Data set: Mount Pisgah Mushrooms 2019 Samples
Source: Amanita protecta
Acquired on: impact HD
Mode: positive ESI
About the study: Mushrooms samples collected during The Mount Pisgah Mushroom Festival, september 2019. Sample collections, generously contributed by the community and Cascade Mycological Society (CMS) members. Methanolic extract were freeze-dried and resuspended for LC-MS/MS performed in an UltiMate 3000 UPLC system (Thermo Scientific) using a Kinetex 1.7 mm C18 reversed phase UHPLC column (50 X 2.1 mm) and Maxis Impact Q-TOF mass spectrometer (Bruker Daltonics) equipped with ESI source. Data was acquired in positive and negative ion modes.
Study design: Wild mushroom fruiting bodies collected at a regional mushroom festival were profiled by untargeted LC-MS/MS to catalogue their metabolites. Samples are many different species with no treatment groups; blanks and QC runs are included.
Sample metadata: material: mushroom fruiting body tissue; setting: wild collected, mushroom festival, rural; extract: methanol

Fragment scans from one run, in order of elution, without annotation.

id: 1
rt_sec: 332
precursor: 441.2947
x: [83.0536, 121.0740, 131.0603, 133.0758, 145.0771, 157.0775, 161.0731, 173.0743, 185.0766, 201.1085, 213.1089, 215.1249, 231.1218, 235.1295, 253.1437, 271.1550, 317.1634, 425.2967]
ab: [35, 44, 37, 37, 42, 34, 37, 66, 51, 34, 54, 39, 41, 36, 73, 78, 100, 60]

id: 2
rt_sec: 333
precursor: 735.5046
x: [184.0529, 227.1122, 229.1254, 277.2012, 335.2086, 336.2136, 367.2370, 368.2413, 391.2379, 423.2659, 424.2716, 425.2824, 474.3734, 563.3554, 599.5044, 732.4746, 733.4870, 735.5046]
ab: [6, 1, 1, 1, 4, 1, 4, 1, 2, 4, 1, 1, 2, 1, 2, 3, 9, 100]

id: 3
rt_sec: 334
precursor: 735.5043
x: [184.0523, 229.1256, 335.2085, 367.2361, 368.2379, 383.2323, 391.2383, 423.2657, 424.2707, 474.3732, 547.3889, 563.3499, 595.3830, 595.4720, 599.5024, 732.4748, 733.4852, 735.5045]
ab: [3, 1, 2, 3, 1, 1, 2, 3, 1, 1, 1, 1, 1, 1, 2, 3, 10, 100]

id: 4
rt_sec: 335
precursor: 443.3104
x: [107.0565, 145.0764, 175.0902, 189.0707, 189.1075, 190.1031, 191.0868, 201.1083, 203.0880, 217.1046, 229.1051, 271.1559, 283.1566, 317.1633, 409.3030, 424.3140, 425.3010, 443.3128]
ab: [49, 56, 49, 100, 67, 57, 51, 63, 91, 80, 82, 46, 52, 68, 49, 53, 54, 85]

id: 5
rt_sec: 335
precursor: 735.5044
x: [184.0532, 229.1284, 277.2014, 335.2100, 367.2370, 368.2427, 391.2384, 423.2663, 424.2677, 425.2715, 474.3723, 547.3899, 563.3528, 599.5024, 635.4133, 732.4746, 733.4858, 735.5047]
ab: [2, 1, 1, 2, 3, 1, 2, 3, 1, 1, 1, 1, 1, 1, 1, 2, 9, 100]

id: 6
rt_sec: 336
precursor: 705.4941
x: [184.0529, 351.2047, 353.2195, 409.2494, 702.4685, 703.4778, 705.4930]
ab: [22, 2, 3, 3, 9, 52, 100]

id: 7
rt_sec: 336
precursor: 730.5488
x: [109.0731, 155.0830, 184.0531, 227.1109, 229.1260, 269.1599, 277.2025, 351.2430, 367.2374, 383.2350, 423.2675, 424.2722, 463.2999, 489.3521, 505.3504, 529.3888, 545.3828, 546.3846]
ab: [21, 22, 32, 46, 85, 32, 63, 53, 21, 46, 100, 31, 22, 19, 33, 24, 56, 20]

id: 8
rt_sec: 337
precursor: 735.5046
x: [184.0529, 229.1269, 335.2099, 367.2355, 368.2451, 391.2388, 392.2421, 423.2664, 424.2684, 474.3725, 563.3534, 595.3807, 599.5036, 621.3951, 635.4125, 732.4761, 733.4875, 735.5045]
ab: [2, 1, 2, 3, 1, 1, 1, 2, 1, 1, 1, 1, 1, 1, 1, 1, 12, 100]

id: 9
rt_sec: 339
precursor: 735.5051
x: [184.0530, 229.1264, 277.2021, 335.2095, 337.2652, 367.2371, 391.2364, 423.2639, 424.2675, 425.2080, 426.2090, 474.3750, 595.3806, 599.5015, 635.4120, 732.4728, 733.4868, 735.5045]
ab: [4, 1, 1, 2, 1, 2, 1, 2, 1, 4, 1, 2, 1, 3, 1, 1, 19, 100]

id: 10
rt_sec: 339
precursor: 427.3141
x: [107.0568, 109.0731, 133.0754, 145.0771, 147.0933, 157.0777, 159.0936, 171.0949, 173.0740, 183.0962, 187.0914, 191.0865, 195.0977, 197.1123, 235.1320, 267.1599, 413.2979, 427.3158]
ab: [39, 38, 63, 72, 47, 45, 57, 38, 70, 45, 36, 40, 42, 47, 42, 38, 60, 100]

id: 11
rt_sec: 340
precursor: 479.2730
x: [83.0542, 107.0561, 184.0525, 229.0676, 267.1584, 325.2029, 326.2083, 337.2621, 353.1998, 354.2036, 371.2112, 372.2128, 373.2169, 476.2437, 477.2568, 479.2729]
ab: [2, 3, 7, 4, 3, 19, 3, 2, 18, 6, 67, 14, 2, 11, 20, 100]

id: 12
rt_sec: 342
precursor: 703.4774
x: [184.0521, 229.1241, 317.1983, 333.1955, 335.2075, 337.2625, 351.2045, 353.2199, 373.2264, 391.2382, 407.2368, 409.2480, 491.3678, 531.4019, 700.4465, 701.4623, 703.4775]
ab: [3, 2, 3, 2, 3, 2, 2, 3, 2, 2, 1, 2, 1, 1, 2, 40, 100]

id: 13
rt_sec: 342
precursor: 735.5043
x: [184.0526, 236.1330, 333.1937, 367.2386, 423.2676, 474.3739, 599.5048, 732.4724, 733.4884, 735.5031]
ab: [14, 3, 4, 4, 4, 6, 7, 6, 89, 100]

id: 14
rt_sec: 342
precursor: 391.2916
x: [157.0788, 173.0735, 183.0965, 195.0974, 197.1118, 207.0973, 209.1137, 211.1293, 223.1303, 235.1313, 249.1478, 250.1543, 251.1622, 261.1494, 267.1607, 343.2720, 375.2961, 391.2918]
ab: [48, 49, 28, 39, 28, 21, 47, 32, 29, 49, 92, 66, 49, 26, 24, 33, 100, 33]

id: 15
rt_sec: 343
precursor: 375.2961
x: [157.0781, 195.0970, 197.1124, 207.0977, 208.1056, 209.1142, 210.1198, 211.1295, 221.1143, 222.1220, 223.1299, 234.1227, 235.1311, 236.1354, 249.1481, 250.1549, 251.1632, 375.2959]
ab: [32, 21, 9, 10, 12, 25, 9, 16, 13, 10, 26, 15, 46, 12, 61, 69, 43, 100]

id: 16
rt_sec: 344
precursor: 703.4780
x: [184.0533, 229.1267, 277.2041, 317.1972, 335.2086, 337.2628, 351.2055, 351.2434, 353.2211, 373.2266, 391.2376, 407.2331, 409.2494, 491.3674, 531.3982, 700.4488, 701.4614, 703.4773]
ab: [5, 1, 1, 3, 2, 3, 2, 1, 2, 1, 2, 1, 2, 1, 1, 2, 27, 100]

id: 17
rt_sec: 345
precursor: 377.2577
x: [157.0782, 181.0797, 183.0951, 195.0971, 207.0987, 209.1129, 211.1291, 223.1310, 234.1224, 235.1314, 236.1359, 249.1487, 250.1556, 251.1621, 329.2523, 337.1946, 375.2958, 377.2570]
ab: [30, 11, 9, 18, 12, 27, 11, 25, 15, 43, 14, 48, 53, 30, 18, 9, 59, 100]

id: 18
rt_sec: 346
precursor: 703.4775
x: [89.0280, 133.0603, 177.0912, 184.0526, 227.1103, 229.1257, 277.2018, 335.2087, 337.2644, 351.2047, 353.2178, 391.2392, 409.2483, 491.3696, 531.4045, 700.4515, 701.4611, 703.4772]
ab: [2, 2, 1, 6, 2, 3, 1, 4, 3, 2, 2, 3, 1, 2, 2, 6, 26, 100]

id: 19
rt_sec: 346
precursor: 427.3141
x: [105.0408, 107.0568, 119.0585, 133.0756, 145.0770, 157.0775, 159.0941, 161.0734, 173.0744, 187.0910, 191.0862, 197.1129, 199.1289, 215.1248, 285.1711, 391.2917, 409.3025, 427.3142]
ab: [35, 36, 40, 33, 52, 34, 36, 62, 56, 33, 35, 45, 41, 40, 40, 42, 56, 100]

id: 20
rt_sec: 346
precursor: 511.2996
x: [181.0623, 184.0510, 229.0654, 325.2025, 326.2064, 353.1995, 354.2017, 371.2104, 372.2142, 373.2177, 449.2978, 467.3090, 468.3105, 469.3234, 491.3705, 509.3574, 511.3003]
ab: [2, 2, 4, 14, 2, 14, 4, 53, 13, 3, 2, 5, 2, 5, 2, 14, 100]

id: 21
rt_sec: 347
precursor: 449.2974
x: [93.0404, 107.0579, 119.0580, 121.0758, 131.0575, 133.0761, 135.0910, 145.0753, 158.0583, 159.0940, 161.1122, 184.0517, 185.0762, 268.1614, 382.3058, 393.3030, 447.2830, 449.2974]
ab: [2, 3, 2, 2, 2, 2, 2, 3, 2, 3, 2, 3, 2, 2, 2, 2, 5, 100]

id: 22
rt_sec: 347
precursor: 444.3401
x: [69.0362, 93.0392, 107.0565, 133.0756, 135.0908, 145.0764, 147.0916, 149.1086, 161.0733, 173.0741, 189.0693, 191.0863, 267.1602, 283.1565, 315.2198, 396.3182, 425.2993, 442.3266]
ab: [53, 47, 47, 62, 43, 60, 54, 100, 48, 49, 46, 70, 48, 53, 90, 74, 55, 43]

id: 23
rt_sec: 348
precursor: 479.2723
x: [184.0517, 185.0784, 186.0853, 207.0150, 220.1516, 223.0474, 225.0257, 281.0356, 299.0495, 300.0519, 301.0479, 353.1999, 371.2105, 372.2141, 373.2221, 389.2232, 477.2579, 479.2722]
ab: [2, 1, 2, 2, 1, 7, 8, 4, 7, 3, 1, 5, 35, 8, 2, 1, 4, 100]

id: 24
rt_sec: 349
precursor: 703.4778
x: [184.0530, 229.1252, 277.2028, 335.2088, 336.2120, 337.2631, 351.2032, 353.2163, 391.2381, 392.2449, 407.2308, 519.3251, 561.4866, 591.3859, 593.3649, 700.4528, 701.4610, 703.4775]
ab: [3, 1, 1, 6, 1, 2, 2, 1, 4, 1, 1, 1, 1, 1, 1, 5, 29, 100]

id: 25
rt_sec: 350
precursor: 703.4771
x: [121.0752, 184.0533, 229.1258, 277.2015, 335.2090, 336.2157, 337.2633, 351.2042, 353.2211, 391.2376, 392.2397, 407.2324, 561.4841, 575.3552, 593.3681, 700.4539, 701.4609, 703.4777]
ab: [1, 2, 1, 1, 5, 1, 1, 3, 1, 5, 1, 1, 2, 1, 1, 5, 24, 100]

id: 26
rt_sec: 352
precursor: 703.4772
x: [184.0527, 229.1263, 277.2021, 335.2090, 336.2148, 351.2072, 353.2188, 391.2381, 392.2439, 407.2325, 561.4860, 563.3482, 575.3572, 593.3647, 603.3818, 700.4517, 701.4620, 703.4773]
ab: [7, 1, 1, 6, 1, 2, 1, 4, 1, 1, 3, 1, 1, 1, 1, 3, 19, 100]

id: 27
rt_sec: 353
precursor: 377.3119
x: [107.0566, 142.0531, 149.1086, 155.0625, 157.0779, 158.0816, 159.0935, 160.0973, 171.0949, 183.0952, 197.1136, 211.1296, 237.1466, 251.1635, 252.1711, 253.1786, 375.2954, 377.3113]
ab: [7, 8, 13, 7, 100, 16, 56, 7, 11, 7, 7, 7, 6, 11, 13, 9, 6, 77]

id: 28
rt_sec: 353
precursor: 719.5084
x: [184.0528, 319.2135, 335.2475, 367.2373, 368.2397, 375.2422, 423.2668, 424.2682, 491.2594, 531.3920, 547.3602, 563.3521, 619.3829, 716.4744, 717.4649, 719.5093]
ab: [1, 1, 1, 8, 2, 1, 5, 1, 1, 1, 1, 1, 1, 1, 3, 100]

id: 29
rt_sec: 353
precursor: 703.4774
x: [184.0528, 277.2013, 333.1938, 335.2096, 336.2114, 351.2056, 377.3122, 391.2397, 392.2416, 407.2309, 561.4850, 562.4890, 563.3477, 589.3765, 603.3909, 700.4504, 701.4626, 703.4777]
ab: [6, 1, 1, 4, 1, 1, 2, 4, 1, 1, 3, 1, 1, 1, 1, 3, 19, 100]

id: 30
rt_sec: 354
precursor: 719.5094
x: [184.0524, 367.2373, 368.2403, 423.2661, 424.2699, 531.3945, 547.3604, 619.3841, 716.4801, 717.4642, 719.5098]
ab: [1, 5, 1, 4, 1, 1, 1, 1, 1, 2, 100]

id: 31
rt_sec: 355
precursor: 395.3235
x: [69.0359, 155.0618, 157.0781, 159.0940, 171.0953, 183.0964, 195.0969, 197.1128, 209.1136, 211.1294, 221.1149, 223.1302, 235.1310, 249.1488, 250.1552, 251.1630, 375.2963, 376.3001]
ab: [26, 25, 100, 27, 28, 29, 38, 36, 50, 58, 25, 42, 58, 84, 73, 83, 87, 27]

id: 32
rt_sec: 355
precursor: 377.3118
x: [157.0780, 158.0827, 159.0932, 183.0970, 195.0970, 197.1130, 208.1058, 209.1145, 211.1286, 221.1142, 223.1308, 234.1225, 235.1310, 249.1478, 250.1552, 251.1628, 375.2958, 377.3108]
ab: [100, 16, 53, 14, 20, 23, 11, 27, 22, 11, 30, 13, 41, 59, 51, 32, 80, 63]

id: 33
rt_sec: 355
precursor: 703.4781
x: [184.0529, 277.2031, 333.1935, 335.2095, 336.2146, 337.2630, 351.2050, 391.2386, 392.2443, 449.2972, 561.4853, 562.4919, 563.3555, 589.3687, 603.3861, 700.4539, 701.4622, 703.4779]
ab: [5, 1, 1, 6, 1, 1, 2, 4, 1, 1, 4, 2, 1, 1, 2, 2, 21, 100]

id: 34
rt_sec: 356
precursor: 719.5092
x: [184.0521, 367.2373, 368.2397, 423.2657, 424.2684, 451.2605, 491.2597, 547.3585, 563.3531, 577.5184, 619.3839, 716.4764, 717.4863, 719.5095]
ab: [1, 6, 1, 4, 1, 1, 1, 1, 1, 1, 1, 1, 3, 100]

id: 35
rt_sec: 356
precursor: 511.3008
x: [95.0554, 109.0721, 184.0532, 371.2118, 372.2152, 404.2914, 422.2965, 449.2966, 450.3064, 491.3972, 492.3977, 509.3209, 509.4086, 511.3010]
ab: [4, 4, 7, 19, 6, 4, 5, 11, 4, 10, 4, 100, 37, 47]

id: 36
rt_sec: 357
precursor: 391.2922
x: [142.0521, 155.0628, 157.0781, 158.0817, 171.0937, 197.1138, 209.1147, 211.1298, 221.1148, 223.1317, 233.1161, 247.1348, 248.1411, 249.1485, 250.1550, 251.1630, 375.2949, 391.2917]
ab: [15, 47, 100, 14, 17, 22, 32, 14, 21, 15, 14, 22, 14, 36, 19, 15, 23, 28]

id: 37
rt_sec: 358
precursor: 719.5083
x: [184.0528, 317.1971, 367.2369, 368.2401, 423.2648, 424.2678, 491.2548, 547.2880, 547.3620, 563.3563, 577.2989, 577.5176, 578.5213, 619.3817, 620.3835, 689.5031, 717.4930, 719.5095]
ab: [1, 1, 5, 1, 3, 1, 1, 1, 1, 1, 1, 2, 1, 2, 1, 1, 18, 100]

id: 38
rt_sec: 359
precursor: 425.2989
x: [133.0748, 145.0768, 161.0728, 173.0747, 175.0904, 189.0707, 191.0861, 201.1078, 213.1082, 215.1251, 225.1110, 227.1259, 255.1592, 265.1448, 283.1557, 379.2926, 407.2847, 425.2991]
ab: [43, 40, 46, 100, 61, 50, 89, 37, 40, 42, 39, 63, 99, 45, 49, 59, 41, 49]

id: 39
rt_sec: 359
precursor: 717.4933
x: [133.0605, 184.0528, 227.1104, 229.1255, 261.2071, 317.1972, 335.2476, 367.2374, 368.2411, 423.2651, 547.2826, 563.3538, 577.2978, 577.5184, 578.5212, 619.3813, 715.4538, 717.4932]
ab: [2, 2, 2, 2, 2, 3, 2, 7, 2, 5, 2, 2, 4, 5, 2, 3, 2, 100]

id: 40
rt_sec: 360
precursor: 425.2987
x: [95.0558, 120.0542, 157.0780, 161.0737, 173.0745, 187.0916, 189.0709, 191.0873, 255.1226, 255.1591, 265.1433, 283.1526, 285.1709, 330.2357, 379.2915, 409.3046, 423.2837, 425.2972]
ab: [27, 38, 24, 26, 30, 21, 25, 21, 44, 24, 20, 21, 19, 20, 25, 48, 26, 100]

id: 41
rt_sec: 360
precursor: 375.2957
x: [109.0723, 157.0778, 195.0974, 197.1138, 207.0999, 209.1143, 211.1278, 221.1146, 222.1223, 223.1295, 234.1247, 235.1319, 236.1384, 249.1480, 250.1554, 251.1630, 358.2650, 375.2952]
ab: [10, 46, 21, 12, 11, 26, 17, 15, 12, 19, 19, 44, 21, 62, 59, 35, 12, 100]

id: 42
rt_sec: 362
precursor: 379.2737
x: [95.0545, 155.0623, 157.0781, 158.0821, 159.0932, 183.0970, 195.0972, 197.1127, 209.1141, 211.1294, 235.1328, 237.1455, 250.1531, 251.1605, 252.1680, 376.2986, 377.3088, 379.2744]
ab: [10, 13, 100, 12, 26, 16, 15, 26, 14, 26, 9, 10, 17, 21, 11, 15, 57, 35]

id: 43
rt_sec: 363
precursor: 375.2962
x: [95.0556, 109.0728, 121.0742, 135.0912, 157.0784, 183.0966, 195.0970, 197.1124, 209.1136, 211.1293, 223.1308, 225.1472, 235.1312, 249.1481, 250.1553, 251.1614, 265.2378, 375.2963]
ab: [8, 7, 9, 10, 18, 7, 8, 9, 13, 7, 12, 9, 21, 46, 41, 12, 9, 100]

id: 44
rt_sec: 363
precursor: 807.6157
x: [184.0528, 247.0787, 359.1371, 379.2737, 380.2769, 447.2831, 448.2849, 449.2962, 450.2992, 451.3130, 452.3167, 453.3213, 805.5473]
ab: [17, 3, 3, 90, 19, 4, 3, 11, 4, 100, 32, 8, 4]

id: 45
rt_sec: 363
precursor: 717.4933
x: [184.0532, 229.1271, 265.2384, 277.2033, 317.1972, 337.2622, 367.2364, 373.2249, 423.2676, 491.3684, 531.4015, 535.2847, 545.3436, 577.2969, 577.5170, 578.5210, 715.4731, 717.4938]
ab: [3, 2, 1, 1, 3, 1, 4, 2, 4, 1, 1, 1, 1, 3, 10, 4, 2, 100]

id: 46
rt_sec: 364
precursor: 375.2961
x: [157.0771, 183.0974, 195.0972, 197.1138, 208.1070, 209.1137, 210.1195, 211.1288, 221.1133, 223.1302, 225.1460, 234.1235, 235.1310, 236.1368, 249.1481, 250.1545, 251.1624, 375.2963]
ab: [16, 7, 17, 12, 6, 21, 6, 10, 7, 20, 6, 8, 28, 6, 55, 55, 26, 100]

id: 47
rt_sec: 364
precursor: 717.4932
x: [184.0529, 227.1103, 229.1274, 277.2017, 317.1981, 337.2651, 367.2358, 373.2259, 423.2676, 491.3677, 531.4017, 535.2856, 577.2971, 577.5175, 578.5210, 714.4972, 715.4810, 717.4932]
ab: [5, 2, 3, 2, 3, 2, 6, 2, 4, 3, 2, 2, 4, 20, 8, 2, 4, 100]

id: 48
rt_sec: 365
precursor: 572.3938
x: [95.0552, 125.1032, 176.0479, 179.0852, 184.0544, 224.1468, 270.1552, 303.2168, 313.2643, 315.2224, 409.3038, 412.3139, 413.3178, 450.3320, 492.3783, 493.3853, 510.3889, 511.3903]
ab: [14, 15, 14, 83, 31, 33, 59, 14, 27, 28, 15, 100, 29, 16, 36, 22, 59, 23]

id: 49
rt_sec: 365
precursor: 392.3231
x: [157.0775, 172.0906, 183.0968, 195.0965, 197.1131, 207.0979, 209.1141, 211.1295, 221.1147, 223.1307, 234.1239, 235.1318, 249.1478, 250.1546, 251.1630, 375.2962, 376.2997, 392.3234]
ab: [32, 20, 12, 15, 14, 12, 21, 15, 10, 22, 11, 35, 73, 55, 26, 100, 28, 93]

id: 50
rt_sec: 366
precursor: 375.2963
x: [157.0779, 194.0864, 195.0969, 196.1019, 197.1129, 207.0995, 208.1048, 209.1135, 211.1294, 222.1219, 223.1310, 234.1246, 235.1313, 236.1361, 249.1477, 250.1553, 251.1623, 375.2960]
ab: [34, 8, 20, 8, 10, 13, 11, 25, 13, 11, 19, 18, 46, 13, 69, 68, 25, 100]

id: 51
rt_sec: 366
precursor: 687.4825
x: [184.0531, 317.1967, 335.2088, 336.2130, 375.2431, 391.2371, 392.2422, 559.3583, 575.3922, 576.3986, 577.3707, 578.3710, 684.4550, 685.4650, 687.4822]
ab: [1, 1, 10, 2, 1, 6, 1, 1, 2, 1, 3, 1, 4, 9, 100]

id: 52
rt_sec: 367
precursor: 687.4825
x: [319.2143, 335.2089, 336.2110, 375.2400, 391.2372, 392.2396, 557.3815, 559.3613, 560.3640, 575.3921, 576.3953, 577.3706, 578.3721, 684.4551, 685.4665, 687.4818]
ab: [1, 6, 1, 1, 4, 1, 1, 2, 1, 1, 1, 2, 1, 3, 9, 100]

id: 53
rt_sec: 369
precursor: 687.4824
x: [184.0535, 319.2116, 335.2090, 336.2131, 375.2411, 391.2368, 392.2421, 393.2490, 557.3785, 559.3589, 577.3712, 684.4566, 685.4669, 687.4822]
ab: [1, 1, 9, 2, 1, 5, 1, 1, 1, 1, 1, 1, 9, 100]

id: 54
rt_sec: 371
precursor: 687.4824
x: [317.1964, 319.2119, 335.2093, 336.2133, 375.2444, 391.2371, 392.2413, 547.3583, 573.3747, 684.4531, 685.4658, 687.4821]
ab: [1, 1, 8, 1, 1, 4, 1, 1, 1, 1, 11, 100]

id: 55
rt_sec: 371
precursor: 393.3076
x: [157.0777, 183.0960, 195.0966, 197.1130, 209.1143, 211.1300, 221.1152, 223.1306, 227.1254, 235.1319, 239.1257, 241.1429, 249.1480, 250.1551, 251.1630, 267.1587, 375.2973, 377.3109]
ab: [69, 43, 68, 53, 96, 54, 51, 92, 83, 49, 38, 76, 93, 47, 63, 100, 62, 94]

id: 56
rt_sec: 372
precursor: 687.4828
x: [317.1983, 319.2145, 335.2087, 336.2138, 373.2268, 375.2425, 391.2391, 392.2411, 547.3575, 573.3746, 587.3911, 684.4553, 685.4668, 687.4825]
ab: [1, 1, 8, 2, 1, 1, 5, 1, 1, 1, 1, 1, 16, 100]

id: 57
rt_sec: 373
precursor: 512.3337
x: [190.0666, 282.1721, 369.1951, 370.1971, 378.3059, 389.2772, 390.2796, 406.3039, 407.3073, 408.3127, 424.3145, 432.3206, 448.3158, 450.3318, 479.2734, 480.2756, 494.3238, 512.3325]
ab: [10, 8, 42, 11, 6, 19, 6, 100, 32, 10, 15, 12, 7, 8, 40, 13, 15, 12]

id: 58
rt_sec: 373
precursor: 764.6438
x: [120.9393, 163.9861, 184.0528, 236.1319, 482.3812, 491.3702, 498.3755, 500.3906, 501.3951, 502.4063, 603.5332, 625.5167, 674.5432, 675.5475, 723.4987, 761.6108, 762.6230, 764.6438]
ab: [4, 15, 14, 8, 4, 5, 5, 27, 8, 11, 7, 8, 18, 5, 5, 14, 8, 100]

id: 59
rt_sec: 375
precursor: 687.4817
x: [317.1983, 333.1928, 335.2095, 373.2276, 391.2383, 685.4662, 687.4813]
ab: [4, 3, 10, 3, 7, 100, 72]

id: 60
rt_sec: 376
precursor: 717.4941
x: [184.0524, 239.2211, 265.2393, 308.2831, 339.2782, 365.2213, 366.2251, 367.2332, 421.2502, 547.3595, 577.5181, 578.5219, 579.5239, 599.5031, 600.5032, 685.4651, 715.4707, 717.4933]
ab: [2, 2, 2, 2, 1, 9, 2, 1, 4, 2, 40, 15, 3, 3, 1, 2, 7, 100]

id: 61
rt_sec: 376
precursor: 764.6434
x: [120.9387, 163.9856, 184.0529, 236.1322, 482.3798, 498.3749, 500.3911, 501.3940, 502.4059, 603.5346, 604.5375, 625.5178, 626.5202, 674.5398, 723.4954, 761.6090, 762.6229, 764.6431]
ab: [7, 20, 11, 8, 5, 5, 29, 8, 11, 10, 4, 13, 5, 5, 7, 5, 4, 100]

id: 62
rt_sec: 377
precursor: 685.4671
x: [184.0541, 317.1968, 318.1993, 333.1930, 334.1982, 335.2096, 336.2116, 337.2658, 373.2273, 374.2318, 389.2225, 391.2387, 392.2399, 545.3434, 557.3430, 682.4826, 683.4534, 685.4676]
ab: [1, 3, 1, 4, 1, 6, 1, 1, 2, 1, 1, 4, 1, 1, 1, 1, 2, 100]

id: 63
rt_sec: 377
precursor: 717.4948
x: [369.2316, 370.2352, 371.2390, 387.2427, 388.2462, 577.5184, 578.5213, 717.4941]
ab: [100, 25, 3, 32, 8, 11, 4, 25]

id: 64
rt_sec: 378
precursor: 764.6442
x: [163.9858, 184.0524, 236.1338, 482.3807, 498.3745, 500.3925, 501.3935, 502.4055, 603.5344, 625.5171, 674.5436, 675.5446, 701.4986, 723.4959, 761.5298, 761.6123, 762.6200, 764.6436]
ab: [15, 8, 9, 5, 5, 26, 8, 11, 7, 9, 20, 5, 9, 5, 5, 14, 8, 100]

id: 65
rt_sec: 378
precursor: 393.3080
x: [69.0357, 131.0588, 155.0624, 157.0780, 169.0792, 171.0954, 183.0957, 195.0969, 197.1130, 209.1139, 223.1303, 227.1255, 235.1308, 249.1480, 250.1544, 251.1637, 375.2949, 393.3065]
ab: [19, 24, 64, 100, 28, 24, 26, 42, 34, 65, 33, 33, 21, 60, 40, 65, 64, 27]

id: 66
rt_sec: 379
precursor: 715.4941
x: [95.0552, 135.0922, 184.0531, 239.2223, 265.2383, 308.2825, 337.2653, 365.2208, 366.2259, 421.2504, 433.3030, 577.5187, 578.5242, 599.5023, 629.4741, 685.4702, 712.4869, 713.4915]
ab: [4, 6, 6, 5, 4, 5, 4, 19, 4, 11, 6, 100, 28, 7, 7, 4, 7, 10]

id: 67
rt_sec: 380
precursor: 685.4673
x: [184.0521, 227.1108, 229.1266, 277.2021, 317.1962, 333.1935, 335.2087, 337.2633, 351.2437, 353.2203, 373.2282, 389.2230, 391.2385, 491.3698, 531.4000, 682.4697, 683.4520, 685.4670]
ab: [1, 1, 1, 1, 3, 3, 3, 4, 1, 2, 2, 2, 3, 1, 2, 2, 3, 100]

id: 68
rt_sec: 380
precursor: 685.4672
x: [227.1116, 229.1269, 269.1614, 277.2042, 317.1985, 333.1933, 335.2092, 337.2626, 351.2423, 353.2210, 373.2292, 389.2220, 391.2370, 491.3699, 531.4009, 682.4657, 683.4539, 685.4661]
ab: [2, 2, 1, 2, 3, 4, 3, 7, 1, 1, 2, 2, 3, 3, 3, 3, 5, 100]

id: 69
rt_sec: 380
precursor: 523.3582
x: [86.0658, 104.0775, 119.0588, 121.0744, 124.9754, 171.0821, 184.0532, 185.0586, 211.0764, 227.1111, 258.0970, 313.2650, 337.2631, 339.2815, 509.3772, 520.3405, 521.3460, 523.3572]
ab: [2, 5, 1, 2, 2, 1, 33, 2, 1, 2, 1, 1, 2, 2, 1, 2, 7, 100]

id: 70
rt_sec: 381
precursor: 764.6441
x: [120.9391, 163.9859, 184.0527, 236.1329, 482.3793, 498.3762, 500.3912, 501.3943, 502.4067, 603.5358, 604.5398, 625.5172, 626.5224, 674.5413, 723.4960, 761.6090, 762.6240, 764.6436]
ab: [6, 18, 11, 9, 5, 5, 30, 9, 10, 9, 4, 11, 5, 3, 6, 4, 4, 100]

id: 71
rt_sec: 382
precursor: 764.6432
x: [120.9385, 163.9856, 184.0527, 236.1326, 482.3791, 498.3753, 500.3906, 501.3939, 502.4057, 503.4083, 603.5327, 625.5166, 626.5179, 674.5402, 723.4966, 761.6121, 762.6254, 764.6429]
ab: [8, 19, 21, 11, 6, 6, 32, 8, 12, 4, 9, 11, 4, 5, 7, 5, 4, 100]

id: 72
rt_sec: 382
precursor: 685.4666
x: [227.1088, 229.1272, 269.1590, 277.2031, 317.1978, 333.1948, 335.2080, 337.2639, 338.2663, 373.2254, 389.2234, 391.2368, 491.3699, 531.4017, 585.3733, 682.4662, 683.4548, 685.4670]
ab: [2, 2, 2, 3, 4, 4, 4, 8, 1, 2, 2, 3, 6, 4, 1, 10, 20, 100]

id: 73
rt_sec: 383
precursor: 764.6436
x: [120.9386, 163.9859, 184.0526, 236.1325, 482.3805, 498.3764, 500.3915, 501.3959, 502.4078, 503.4103, 603.5342, 604.5357, 625.5164, 626.5203, 674.5458, 723.4969, 762.6274, 764.6437]
ab: [7, 20, 22, 8, 6, 5, 31, 9, 11, 3, 8, 4, 11, 4, 4, 7, 4, 100]

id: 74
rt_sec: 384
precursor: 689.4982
x: [335.2097, 391.2372, 409.2507, 686.4677, 687.4815, 689.4969]
ab: [6, 5, 4, 22, 100, 88]
